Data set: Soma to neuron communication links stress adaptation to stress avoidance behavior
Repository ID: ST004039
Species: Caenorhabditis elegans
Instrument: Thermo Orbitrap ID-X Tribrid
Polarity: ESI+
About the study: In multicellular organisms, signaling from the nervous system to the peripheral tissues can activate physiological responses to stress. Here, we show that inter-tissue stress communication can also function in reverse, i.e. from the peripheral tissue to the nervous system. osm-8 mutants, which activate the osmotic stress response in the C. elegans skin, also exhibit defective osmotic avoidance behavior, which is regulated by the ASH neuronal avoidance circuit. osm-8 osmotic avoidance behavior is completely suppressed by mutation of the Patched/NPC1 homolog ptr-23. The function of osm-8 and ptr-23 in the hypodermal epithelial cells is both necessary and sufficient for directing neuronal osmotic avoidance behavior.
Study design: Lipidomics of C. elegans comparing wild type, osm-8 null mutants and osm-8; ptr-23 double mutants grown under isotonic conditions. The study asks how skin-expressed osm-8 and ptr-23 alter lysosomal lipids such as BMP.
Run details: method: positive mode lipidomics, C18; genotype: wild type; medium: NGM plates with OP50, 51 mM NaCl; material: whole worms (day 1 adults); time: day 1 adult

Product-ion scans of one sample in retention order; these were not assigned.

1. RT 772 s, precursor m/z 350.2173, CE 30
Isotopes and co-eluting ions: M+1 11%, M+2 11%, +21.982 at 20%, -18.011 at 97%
66.3550(86)
72.3862(100)
75.5619(96)
81.6778(79)
103.2276(98)
136.1351(96)

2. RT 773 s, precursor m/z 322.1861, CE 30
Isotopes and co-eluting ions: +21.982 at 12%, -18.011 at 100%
67.2662(79)
100.5339(100)
185.0263(94)

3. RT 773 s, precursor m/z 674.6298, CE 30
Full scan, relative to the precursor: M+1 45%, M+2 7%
97.9736(100)
133.0475(99)
195.2351(92)
207.8876(96)

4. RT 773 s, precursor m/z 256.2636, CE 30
88.8830(16)
111.0438(17)
159.0938(15)
171.1526(15)
256.2629(100)

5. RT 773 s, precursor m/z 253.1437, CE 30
137.0962(100)
144.9032(82)
150.0436(88)
195.7720(98)
236.1814(80)

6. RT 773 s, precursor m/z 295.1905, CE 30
50.6685(100)

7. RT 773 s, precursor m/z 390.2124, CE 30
57.0697(18)
88.1122(22)
145.8250(12)
149.0235(100)

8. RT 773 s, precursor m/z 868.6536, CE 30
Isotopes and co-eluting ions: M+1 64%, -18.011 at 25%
184.0733(100)
747.9359(4)
810.6053(7)

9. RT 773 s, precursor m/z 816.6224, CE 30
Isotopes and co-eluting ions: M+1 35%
170.0583(18)
184.0738(10)
265.2529(5)
271.9124(3)
362.2308(3)
387.7839(4)
392.1931(4)
589.5192(100)
590.5278(9)
617.5548(5)

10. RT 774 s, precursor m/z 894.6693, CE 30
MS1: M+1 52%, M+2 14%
118.9247(15)
175.1953(16)
184.0730(100)
227.9170(15)

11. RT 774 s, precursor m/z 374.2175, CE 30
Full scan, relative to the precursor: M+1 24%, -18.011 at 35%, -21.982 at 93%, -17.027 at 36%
64.9671(87)
88.1117(100)
91.0508(100)
216.0701(93)

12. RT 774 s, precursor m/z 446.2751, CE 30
50.0657(50)
51.9919(46)
88.1119(100)
403.3299(44)

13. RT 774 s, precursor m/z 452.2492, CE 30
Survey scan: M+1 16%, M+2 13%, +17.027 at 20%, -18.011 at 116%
61.0885(49)
68.9825(54)
133.0856(100)
239.1505(96)
422.2625(54)

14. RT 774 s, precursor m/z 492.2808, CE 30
67.9762(58)
83.9659(55)
102.1277(100)
392.0231(67)

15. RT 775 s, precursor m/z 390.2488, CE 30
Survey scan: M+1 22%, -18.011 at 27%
71.0856(22)
149.0233(100)
167.0318(10)
214.1691(10)

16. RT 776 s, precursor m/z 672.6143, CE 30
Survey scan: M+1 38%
76.0317(50)
89.0596(60)
121.8641(48)
133.0852(100)

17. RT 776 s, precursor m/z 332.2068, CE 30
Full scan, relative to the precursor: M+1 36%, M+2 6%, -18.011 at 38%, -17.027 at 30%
66.1360(80)
88.1122(100)
169.0867(91)
182.5913(94)

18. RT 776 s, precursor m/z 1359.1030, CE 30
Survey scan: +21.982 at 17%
195.8074(25)
224.1846(24)
288.7874(24)
290.1022(28)
305.2235(27)
388.0238(25)
397.6974(25)
401.2901(25)
435.0465(28)
521.8439(26)
589.5215(100)
714.6278(24)
719.5211(27)
789.7482(28)
789.9283(29)
862.8279(26)
971.2428(29)
1042.7834(26)
1113.7615(25)
1146.8242(25)
1220.1315(29)
1224.8040(31)

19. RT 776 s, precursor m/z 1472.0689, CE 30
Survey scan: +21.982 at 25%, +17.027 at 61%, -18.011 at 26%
173.9323(13)
449.0417(14)
589.5221(100)
601.5176(96)
907.9723(21)

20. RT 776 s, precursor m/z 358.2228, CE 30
56.4723(69)
80.2721(61)
88.1116(100)

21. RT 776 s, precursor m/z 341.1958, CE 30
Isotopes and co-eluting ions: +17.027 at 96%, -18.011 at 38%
56.0425(85)
60.3772(91)
68.6212(90)
74.8018(81)
78.2342(100)
109.9243(96)
160.0589(84)

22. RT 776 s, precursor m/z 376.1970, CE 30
59.0607(47)
88.1120(72)
97.0650(51)
99.0437(100)

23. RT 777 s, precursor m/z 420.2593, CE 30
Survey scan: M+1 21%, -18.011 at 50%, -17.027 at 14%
59.0603(100)
88.1118(86)
113.9388(67)
115.0753(70)
124.9481(70)

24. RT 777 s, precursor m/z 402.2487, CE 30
72.9698(33)
88.1118(100)
102.1278(51)
318.8636(41)
393.8842(31)

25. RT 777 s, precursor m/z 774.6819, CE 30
113.0599(4)
131.0718(3)
184.0523(5)
184.0731(100)
185.0771(23)
186.0786(10)

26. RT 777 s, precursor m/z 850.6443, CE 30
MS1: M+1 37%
132.2167(5)
184.0732(100)
185.0746(7)
792.5834(9)

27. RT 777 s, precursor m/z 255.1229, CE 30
69.1745(94)
158.7907(100)

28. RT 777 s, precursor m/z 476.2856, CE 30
52.8516(53)
59.0601(100)
72.0951(52)
88.6871(58)
110.6234(49)
123.0797(53)

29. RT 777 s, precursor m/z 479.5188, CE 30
59.0604(100)
79.0223(64)
82.1048(71)
88.1116(82)

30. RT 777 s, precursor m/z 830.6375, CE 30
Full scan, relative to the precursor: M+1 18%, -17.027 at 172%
184.0730(100)
423.1269(12)
527.9180(11)
613.6705(13)

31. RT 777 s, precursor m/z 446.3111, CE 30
70.0236(39)
88.1120(100)
102.1267(38)
380.9404(37)

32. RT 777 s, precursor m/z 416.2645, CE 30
50.5616(55)
57.1306(50)
61.0354(60)
88.1117(100)
89.6010(54)
105.4982(48)
186.4266(52)

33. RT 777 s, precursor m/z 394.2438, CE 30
51.7564(85)
60.8127(86)
84.5374(88)
195.1230(100)
367.4355(88)

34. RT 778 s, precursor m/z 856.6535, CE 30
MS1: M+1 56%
184.0731(100)
798.5967(6)

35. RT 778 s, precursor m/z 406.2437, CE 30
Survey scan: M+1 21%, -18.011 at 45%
65.7078(87)
88.1122(100)
177.6277(82)
202.5142(88)

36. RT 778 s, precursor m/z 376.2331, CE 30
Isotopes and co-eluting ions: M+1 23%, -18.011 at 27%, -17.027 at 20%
68.9362(60)
88.1119(100)
92.9064(52)
99.0443(82)
111.1460(75)
115.0746(73)
176.2207(53)
285.1966(64)

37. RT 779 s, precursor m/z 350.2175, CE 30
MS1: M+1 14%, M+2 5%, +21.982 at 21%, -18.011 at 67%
77.3670(82)
82.6568(80)
86.6895(74)
101.0589(92)
114.2274(100)
115.9011(75)
209.0868(83)

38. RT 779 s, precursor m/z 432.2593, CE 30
63.9519(27)
79.9570(36)
88.1120(100)
201.7666(27)

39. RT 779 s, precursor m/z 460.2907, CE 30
88.1118(44)
159.0647(100)
161.9006(45)
347.2452(38)

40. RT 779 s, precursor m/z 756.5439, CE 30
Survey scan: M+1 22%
81.0703(18)
95.0857(17)
146.9814(70)
184.0737(39)
327.2891(34)
328.2962(29)
547.2853(14)
551.5004(18)
573.4919(30)
614.5226(27)
615.5312(100)
756.5487(25)

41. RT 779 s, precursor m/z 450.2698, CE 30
88.1120(100)
94.5951(45)
95.7585(53)
96.4703(50)
113.5463(55)
336.5245(45)

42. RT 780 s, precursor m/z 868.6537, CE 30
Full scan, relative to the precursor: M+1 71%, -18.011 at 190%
91.9977(21)
129.1684(19)
184.0729(100)
202.7844(23)
539.4224(24)
697.5039(20)

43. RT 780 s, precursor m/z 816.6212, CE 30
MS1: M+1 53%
140.0700(21)
156.0680(25)
170.0581(35)
343.9295(18)
396.7220(19)
467.2701(23)
589.5143(100)

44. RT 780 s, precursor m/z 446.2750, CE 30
88.0270(49)
88.1120(100)
89.6163(44)
98.2918(42)
222.3183(41)

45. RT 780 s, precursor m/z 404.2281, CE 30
50.5852(92)
73.9694(100)
88.1122(87)

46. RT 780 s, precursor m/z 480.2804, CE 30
149.6152(100)
177.5623(97)
393.4093(93)

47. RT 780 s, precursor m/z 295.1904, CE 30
123.0804(94)
178.1114(100)

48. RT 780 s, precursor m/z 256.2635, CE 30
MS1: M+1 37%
97.8699(14)
169.7977(15)
225.0902(16)
256.2646(100)

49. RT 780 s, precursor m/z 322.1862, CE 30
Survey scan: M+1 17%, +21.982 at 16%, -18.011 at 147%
54.7251(91)
56.1060(84)
56.7771(100)
70.8661(96)
80.1419(97)
96.3660(92)

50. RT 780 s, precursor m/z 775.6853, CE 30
89.0594(20)
184.0731(100)
185.0771(25)
186.0791(29)
646.3849(18)

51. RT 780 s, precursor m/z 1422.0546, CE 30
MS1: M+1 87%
147.2615(79)
183.4805(71)
589.5175(100)
1179.9142(98)

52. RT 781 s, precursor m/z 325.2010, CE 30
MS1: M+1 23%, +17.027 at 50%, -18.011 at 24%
54.4822(100)
55.2715(99)
80.6727(98)
152.0656(97)
163.1120(99)

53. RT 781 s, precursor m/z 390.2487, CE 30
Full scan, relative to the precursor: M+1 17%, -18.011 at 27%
58.9174(13)
149.0232(100)
264.3249(11)
333.1781(12)
345.1671(12)
363.2915(12)

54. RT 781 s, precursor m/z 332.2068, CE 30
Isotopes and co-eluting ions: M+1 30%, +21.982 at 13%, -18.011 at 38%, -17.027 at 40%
94.9165(79)
169.0845(100)
253.6670(80)

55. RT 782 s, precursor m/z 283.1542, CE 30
104.5065(89)
109.8884(96)
118.8435(92)
123.1171(100)
162.7574(100)
194.6877(89)

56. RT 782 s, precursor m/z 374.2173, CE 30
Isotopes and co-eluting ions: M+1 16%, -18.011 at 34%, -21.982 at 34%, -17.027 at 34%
52.3214(94)
63.9341(100)
65.3681(94)
75.3561(95)
180.5717(97)

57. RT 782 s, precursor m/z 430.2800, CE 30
53.4809(100)
56.8723(92)
63.5664(90)
67.2345(99)
67.2488(79)
83.5901(79)
93.3065(91)
109.6971(83)
170.8725(82)

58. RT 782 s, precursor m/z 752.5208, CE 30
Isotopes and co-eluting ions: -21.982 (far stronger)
97.8658(40)
120.9663(46)
146.0467(39)
164.0085(100)
284.9610(38)
589.5239(55)
611.5026(64)

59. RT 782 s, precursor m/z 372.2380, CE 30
77.9807(100)
88.1121(91)
125.0607(75)
211.0320(73)

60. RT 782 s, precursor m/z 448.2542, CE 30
88.1124(96)
94.4609(100)
104.2794(66)
194.2753(70)
268.1797(75)

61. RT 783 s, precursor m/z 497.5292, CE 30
59.9850(88)
60.1755(80)
76.0357(100)
175.6945(85)
209.9245(97)

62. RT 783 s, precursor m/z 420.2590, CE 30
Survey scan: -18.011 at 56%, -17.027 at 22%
81.6760(90)
101.9762(100)
107.7610(94)
126.9625(86)
150.2501(79)
171.2433(88)
206.0460(95)

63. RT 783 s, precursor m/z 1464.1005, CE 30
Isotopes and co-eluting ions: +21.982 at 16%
184.0732(100)
760.5869(14)
